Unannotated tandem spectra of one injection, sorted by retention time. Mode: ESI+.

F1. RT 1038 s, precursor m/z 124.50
58.065 (59), 59.049 (26), 59.072 (13), 65.039 (13), 68.981 (4), 70.067 (7), 72.080 (16), 73.064 (21), 77.039 (9), 79.053 (6), 80.052 (4), 84.046 (5), 89.058 (4), 91.056 (8), 92.049 (4), 93.059 (8), 95.059 (5), 108.080 (9), 109.013 (10), 110.077 (4), 114.091 (9), 115.054 (4), 118.087 (100), 119.089 (8), 120.084 (4), 121.033 (16), 121.078 (5), 122.098 (6)

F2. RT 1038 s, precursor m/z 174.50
57.071 (13), 73.064 (17), 102.093 (12), 105.070 (14), 107.050 (14), 107.083 (12), 109.103 (13), 117.076 (16), 121.029 (13), 121.097 (11), 133.065 (13), 135.044 (47), 135.106 (22), 149.025 (52), 150.024 (13), 152.072 (11), 152.141 (19), 156.084 (11), 157.092 (11), 158.153 (100), 159.156 (10), 161.099 (12), 162.113 (15), 163.040 (25), 163.114 (21), 165.088 (14), 170.101 (12), 171.112 (11)

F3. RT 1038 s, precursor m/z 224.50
57.069 (20), 73.064 (12), 77.040 (13), 91.053 (21), 93.071 (21), 105.070 (11), 112.897 (11), 119.087 (16), 121.027 (12), 135.081 (12), 145.102 (21), 147.115 (16), 149.024 (100), 155.070 (14), 159.064 (38), 165.057 (24), 175.147 (12), 177.056 (21), 177.126 (21), 205.072 (16), 205.160 (92), 206.163 (21), 207.172 (16), 209.155 (16), 214.093 (11), 217.107 (21), 219.177 (28), 220.182 (28)

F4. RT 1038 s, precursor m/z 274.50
57.069 (3), 121.026 (4), 121.100 (2), 133.095 (2), 149.023 (100), 150.025 (12), 151.110 (2), 161.100 (2), 201.045 (4), 205.087 (7), 223.132 (5), 231.145 (2), 251.200 (3), 255.173 (2), 256.176 (2), 256.300 (12), 257.300 (3), 265.146 (2), 270.314 (4), 271.283 (2)

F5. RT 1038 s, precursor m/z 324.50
58.064 (6), 91.052 (21), 92.056 (3), 212.236 (28), 213.240 (4), 304.298 (100), 305.301 (36), 306.304 (5), 312.328 (2), 314.339 (2)

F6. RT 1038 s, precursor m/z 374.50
85.029 (97), 105.069 (21), 129.057 (23), 149.024 (82), 159.115 (21), 167.037 (22), 296.295 (100), 297.300 (21), 301.220 (24), 327.255 (28), 339.254 (42), 350.306 (27), 351.206 (25), 352.224 (21), 353.219 (24), 355.073 (57), 356.075 (25), 359.226 (24), 360.252 (21), 365.289 (37), 366.302 (21), 367.193 (50), 369.163 (47), 369.247 (20), 370.176 (22), 371.101 (48), 371.224 (28), 371.303 (35)

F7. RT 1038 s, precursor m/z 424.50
105.070 (100), 112.896 (12), 119.087 (11), 121.064 (20), 147.079 (23), 149.025 (12), 159.117 (14), 179.105 (16), 185.118 (13), 191.109 (13), 341.022 (10), 355.264 (11), 383.294 (10), 393.317 (10), 397.308 (43), 398.312 (16), 405.143 (60), 406.153 (14), 406.275 (12), 407.136 (41), 408.141 (10), 408.319 (30), 415.318 (32), 416.328 (17), 419.321 (13), 421.242 (11), 421.330 (12), 422.267 (17)

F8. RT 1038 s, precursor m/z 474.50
86.095 (2), 124.998 (3), 184.073 (100), 185.075 (14), 341.019 (2), 445.130 (3), 466.303 (2)

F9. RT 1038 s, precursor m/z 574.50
104.105 (9), 184.071 (26), 227.198 (5), 466.293 (23), 467.301 (10), 499.218 (5), 525.236 (6), 534.293 (5), 543.221 (6), 551.214 (6), 552.344 (10), 553.333 (8), 555.229 (6), 555.411 (5), 557.291 (5), 558.292 (24), 559.294 (20), 560.312 (6), 561.362 (7), 562.310 (6), 563.314 (7), 566.271 (5), 567.313 (4), 568.335 (12), 569.320 (11), 570.351 (100), 571.356 (39), 572.361 (14)

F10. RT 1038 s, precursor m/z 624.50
221.082 (5), 227.202 (5), 355.068 (19), 356.072 (6), 504.255 (7), 534.295 (17), 542.206 (5), 557.170 (7), 602.292 (5), 605.393 (7), 606.366 (5), 607.354 (5), 608.306 (33), 609.316 (9), 609.389 (6), 610.183 (31), 611.184 (21), 612.180 (16), 613.190 (6), 614.180 (17), 615.194 (5), 615.434 (7), 616.178 (100), 617.179 (49), 618.181 (12), 619.374 (7), 619.470 (5), 620.293 (6)

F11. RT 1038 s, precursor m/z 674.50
227.201 (21), 429.091 (10), 534.291 (20), 535.310 (12), 611.144 (6), 614.180 (7), 616.177 (100), 617.179 (49), 618.183 (15), 651.358 (8), 653.146 (8), 653.430 (14), 653.931 (6), 654.126 (26), 655.139 (14), 656.376 (9), 657.336 (8), 657.388 (6), 658.424 (8), 659.166 (6), 659.444 (12), 661.173 (9), 661.292 (9), 661.482 (6), 663.426 (12), 664.412 (11), 669.331 (8), 672.155 (14)

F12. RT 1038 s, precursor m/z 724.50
184.073 (100), 227.202 (42), 479.315 (18), 534.301 (54), 535.305 (36), 616.174 (30), 655.139 (26), 656.143 (22), 701.152 (24), 701.364 (30), 701.495 (28), 701.568 (21), 702.375 (27), 703.408 (19), 703.569 (69), 704.583 (21), 707.442 (39), 708.419 (26), 710.129 (22), 711.375 (23), 711.421 (33), 715.546 (26), 717.382 (30), 718.522 (20), 719.460 (43), 719.977 (21), 721.406 (22), 722.398 (29)

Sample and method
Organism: Homo sapiens
Instrument: TripleTOF 5600+
Material: serum
Clinical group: NASH with hepatocellular carcinoma
Method: SWATH positive mode
Title: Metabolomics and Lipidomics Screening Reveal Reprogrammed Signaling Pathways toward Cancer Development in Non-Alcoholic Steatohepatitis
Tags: NASH, HCC, Cancer, Metabolomics
